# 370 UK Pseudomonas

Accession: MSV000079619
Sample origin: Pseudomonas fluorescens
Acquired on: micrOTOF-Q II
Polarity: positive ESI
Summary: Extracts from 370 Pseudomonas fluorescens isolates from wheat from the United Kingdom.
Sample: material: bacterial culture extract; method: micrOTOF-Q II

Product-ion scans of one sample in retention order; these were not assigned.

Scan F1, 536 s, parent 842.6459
233.0822 | 0.12 / 261.0805 | 0.17 / 279.0890 | 0.98 / 297.0989 | 0.48 / 449.2171 | 0.13 / 561.3441 | 0.62 / 673.4669 | 1.00 / 674.4721 | 0.18 / 730.5245 | 0.13 / 733.4919 | 0.34 / 785.5926 | 0.92 / 786.6029 | 0.28 / 840.6346 | 0.23 / 842.6489 | 0.44

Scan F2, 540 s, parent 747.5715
409.1865 | 0.04 / 521.3152 | 0.08 / 522.3145 | 0.04 / 523.3262 | 0.06 / 524.3420 | 0.03 / 633.4386 | 0.19 / 634.4426 | 0.03 / 635.4507 | 0.20 / 636.4512 | 0.06 / 709.3907 | 0.10 / 710.3935 | 0.04 / 744.0515 | 0.03 / 745.5648 | 0.57 / 747.5762 | 1.00

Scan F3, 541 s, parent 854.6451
630.4054 | 0.11 / 631.4060 | 0.04 / 742.5358 | 0.16 / 743.5296 | 0.09 / 747.5792 | 0.04 / 748.5882 | 0.05 / 850.6165 | 0.06 / 851.5854 | 0.07 / 854.6526 | 1.00

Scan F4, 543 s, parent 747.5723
409.1877 | 0.05 / 521.3168 | 0.16 / 523.3341 | 0.07 / 524.3324 | 0.05 / 633.4458 | 0.21 / 634.4440 | 0.08 / 635.4576 | 0.16 / 636.4664 | 0.11 / 709.3913 | 0.10 / 744.8324 | 0.03 / 745.5668 | 0.70 / 747.5806 | 1.00

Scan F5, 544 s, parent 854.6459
518.2756 | 0.03 / 612.3911 | 0.02 / 630.4055 | 0.11 / 631.4058 | 0.05 / 742.5312 | 0.22 / 743.5380 | 0.11 / 744.5387 | 0.03 / 745.5538 | 0.02 / 747.5865 | 0.05 / 748.6029 | 0.02 / 850.6068 | 0.02 / 851.5898 | 0.03 / 852.5833 | 0.03 / 854.6584 | 1.00

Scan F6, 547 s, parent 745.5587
409.1922 | 0.07 / 521.3163 | 0.22 / 522.3174 | 0.07 / 523.3232 | 0.03 / 633.4431 | 0.25 / 634.4456 | 0.12 / 635.4536 | 0.08 / 743.5813 | 0.03 / 744.0568 | 0.02 / 745.5686 | 1.00

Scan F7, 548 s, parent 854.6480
500.2667 | 0.02 / 518.2781 | 0.04 / 519.2784 | 0.02 / 612.3906 | 0.03 / 630.4098 | 0.15 / 631.4214 | 0.03 / 742.5356 | 0.21 / 743.5386 | 0.14 / 744.5273 | 0.02 / 745.5582 | 0.02 / 850.6082 | 0.02 / 851.5836 | 0.03 / 852.5818 | 0.01 / 854.6608 | 1.00

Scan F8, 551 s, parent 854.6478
500.2610 | 0.03 / 518.2788 | 0.03 / 519.2761 | 0.02 / 612.3812 | 0.02 / 613.4016 | 0.01 / 630.4034 | 0.09 / 631.4006 | 0.05 / 632.4043 | 0.01 / 742.5259 | 0.19 / 743.5282 | 0.08 / 744.5311 | 0.02 / 851.5709 | 0.01 / 852.5545 | 0.02 / 854.6523 | 1.00

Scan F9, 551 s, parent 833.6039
832.8835 | 0.04 / 833.2047 | 0.06 / 833.6089 | 1.00 / 833.8798 | 0.05

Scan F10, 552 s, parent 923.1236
854.6436 | 0.06 / 855.6562 | 0.07 / 923.1287 | 1.00

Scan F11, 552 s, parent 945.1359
374.1713 | 0.05 / 834.6123 | 0.04 / 940.6736 | 0.08 / 941.7151 | 0.25 / 942.7067 | 0.21 / 945.1377 | 1.00

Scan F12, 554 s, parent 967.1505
833.6093 | 0.08 / 965.6428 | 0.10 / 967.1548 | 1.00

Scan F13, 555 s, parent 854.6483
500.2620 | 0.03 / 518.2817 | 0.04 / 519.2831 | 0.02 / 612.3903 | 0.02 / 613.3948 | 0.01 / 630.3990 | 0.10 / 631.4034 | 0.04 / 632.4036 | 0.01 / 742.5278 | 0.20 / 743.5313 | 0.12 / 744.5317 | 0.03 / 850.6116 | 0.01 / 852.5738 | 0.02 / 854.6533 | 1.00

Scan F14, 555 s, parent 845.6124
251.0928 | 0.09 / 279.0901 | 0.35 / 280.0907 | 0.06 / 297.1021 | 0.09 / 492.3316 | 0.06 / 561.3391 | 0.06 / 604.4542 | 0.12 / 605.4548 | 0.05 / 622.3944 | 0.06 / 673.4678 | 0.06 / 733.4894 | 0.08 / 734.5223 | 0.14 / 785.5895 | 0.06 / 845.6144 | 1.00

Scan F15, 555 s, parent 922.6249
854.6501 | 0.08 / 855.6673 | 0.04 / 922.6255 | 1.00

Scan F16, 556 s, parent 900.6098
833.6097 | 0.08 / 877.2382 | 0.04 / 896.5900 | 0.05 / 897.6061 | 0.05 / 898.6075 | 0.05 / 900.6132 | 1.00

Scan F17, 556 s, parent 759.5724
423.2009 | 0.05 / 517.3151 | 0.03 / 535.3276 | 0.14 / 536.3304 | 0.04 / 647.4529 | 0.24 / 648.4546 | 0.07 / 649.4552 | 0.01 / 757.4863 | 0.01 / 759.5787 | 1.00

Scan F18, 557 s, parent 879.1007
877.2459 | 0.03 / 877.5861 | 0.05 / 879.1022 | 1.00

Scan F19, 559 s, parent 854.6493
500.2533 | 0.02 / 518.2807 | 0.03 / 612.3898 | 0.02 / 613.3938 | 0.02 / 630.4048 | 0.13 / 631.3998 | 0.06 / 742.5281 | 0.22 / 743.5261 | 0.10 / 744.5367 | 0.03 / 851.5784 | 0.03 / 852.5817 | 0.02 / 852.8828 | 0.02 / 854.6530 | 1.00

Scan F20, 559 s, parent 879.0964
877.2370 | 0.06 / 877.5795 | 0.07 / 879.1040 | 1.00

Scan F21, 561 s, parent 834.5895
831.5971 | 0.05 / 834.5791 | 1.00

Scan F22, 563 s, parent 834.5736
832.8806 | 0.04 / 834.5696 | 1.00

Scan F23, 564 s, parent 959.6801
304.9686 | 0.05 / 735.4333 | 0.06 / 759.5697 | 0.09 / 847.5495 | 0.13 / 848.5656 | 0.07 / 849.5629 | 0.06 / 959.6745 | 1.00

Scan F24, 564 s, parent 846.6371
492.3253 | 0.04 / 604.4552 | 0.09 / 605.4506 | 0.05 / 622.3983 | 0.06 / 734.5158 | 0.09 / 735.5202 | 0.07 / 779.4785 | 0.05 / 812.5601 | 0.03 / 846.6362 | 1.00

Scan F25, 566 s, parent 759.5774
405.1884 | 0.01 / 423.1999 | 0.02 / 424.2017 | 0.01 / 517.3149 | 0.01 / 535.3252 | 0.09 / 536.3296 | 0.03 / 647.4516 | 0.17 / 648.4548 | 0.08 / 649.4583 | 0.02 / 759.5779 | 1.00

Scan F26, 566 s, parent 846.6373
492.3371 | 0.03 / 521.3191 | 0.04 / 604.4538 | 0.14 / 605.4476 | 0.08 / 734.5163 | 0.13 / 735.5211 | 0.05 / 813.0542 | 0.05 / 846.6393 | 1.00

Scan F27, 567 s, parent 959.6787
759.5727 | 0.13 / 847.5596 | 0.14 / 848.5666 | 0.06 / 849.5710 | 0.05 / 959.6804 | 1.00

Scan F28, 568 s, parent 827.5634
535.3289 | 0.05 / 647.4532 | 0.18 / 648.4506 | 0.11 / 759.5754 | 1.00 / 760.5768 | 0.53 / 761.5772 | 0.14 / 824.5378 | 0.06 / 825.5588 | 0.06 / 827.5613 | 0.07

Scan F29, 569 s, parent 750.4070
653.3276 | 0.04 / 693.3568 | 0.09 / 694.3597 | 0.05 / 695.3526 | 0.06 / 709.3885 | 1.00 / 710.3920 | 0.52 / 711.3887 | 0.62 / 712.3908 | 0.11

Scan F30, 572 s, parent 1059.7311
313.1065 | 0.05 / 331.1209 | 0.14 / 349.1346 | 0.05 / 359.1175 | 0.06 / 377.1266 | 0.22 / 378.1311 | 0.08 / 395.1431 | 0.06 / 884.6282 | 0.06 / 999.7255 | 0.11 / 1000.7382 | 0.08 / 1055.7471 | 0.06 / 1056.7761 | 0.19 / 1057.7856 | 0.24 / 1059.7454 | 1.00

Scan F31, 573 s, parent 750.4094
693.3757 | 0.08 / 695.3735 | 0.05 / 709.4083 | 1.00 / 710.4114 | 0.51 / 711.4088 | 0.49 / 712.4099 | 0.13

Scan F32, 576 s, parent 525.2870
264.2717 | 0.12 / 494.2890 | 1.00 / 494.7908 | 0.34 / 495.2844 | 0.06 / 522.2990 | 0.51 / 522.6277 | 0.08 / 522.8074 | 0.24 / 522.9603 | 0.10 / 523.2949 | 0.82

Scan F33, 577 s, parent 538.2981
469.2707 | 0.14 / 472.2706 | 0.32 / 472.7823 | 0.26 / 481.2701 | 0.15 / 493.2831 | 0.12 / 513.3002 | 1.00 / 513.9619 | 0.38 / 514.3051 | 0.19 / 517.9561 | 0.29 / 518.3064 | 0.12

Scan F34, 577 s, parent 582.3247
513.2967 | 0.46 / 516.3036 | 1.00 / 516.8023 | 0.61 / 537.2968 | 0.39 / 537.6381 | 0.78 / 537.9805 | 0.24 / 545.8033 | 0.32 / 552.3028 | 0.20 / 557.3206 | 0.91 / 557.6594 | 0.79 / 557.9872 | 0.19 / 558.3251 | 0.31 / 561.9910 | 0.52 / 562.3201 | 0.32

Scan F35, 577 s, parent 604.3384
513.2922 | 0.25 / 537.2994 | 0.23 / 538.3144 | 1.00 / 538.8102 | 0.66 / 557.3244 | 0.80 / 557.6664 | 0.38 / 557.9952 | 0.32 / 561.9821 | 0.21 / 567.3150 | 0.26 / 581.3397 | 0.24 / 581.6665 | 0.46 / 582.0063 | 0.21 / 601.3544 | 0.51 / 602.0424 | 0.21

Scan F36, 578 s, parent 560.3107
484.2787 | 0.12 / 494.2912 | 0.22 / 494.7988 | 0.11 / 513.3006 | 0.71 / 513.9655 | 0.25 / 537.3088 | 0.30 / 537.6420 | 0.19 / 537.9754 | 0.24 / 538.3154 | 0.19 / 542.6568 | 0.11 / 557.3275 | 0.94 / 557.6601 | 1.00 / 557.9960 | 0.35 / 558.3330 | 0.19

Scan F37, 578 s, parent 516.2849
469.2728 | 0.20 / 493.2756 | 0.04 / 498.9558 | 0.09 / 513.2996 | 1.00 / 513.9698 | 0.32 / 514.3013 | 0.08

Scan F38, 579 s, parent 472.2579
469.2697 | 1.00 / 469.9391 | 0.56 / 470.2774 | 0.22

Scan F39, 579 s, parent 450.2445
449.2415 | 0.05 / 450.2576 | 1.00

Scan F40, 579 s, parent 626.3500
560.3275 | 0.72 / 569.3316 | 0.85 / 582.3390 | 0.80 / 596.3448 | 0.75 / 606.0146 | 0.96 / 606.3451 | 1.00

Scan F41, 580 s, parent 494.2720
437.2511 | 0.30 / 469.2690 | 1.00 / 469.9367 | 0.60
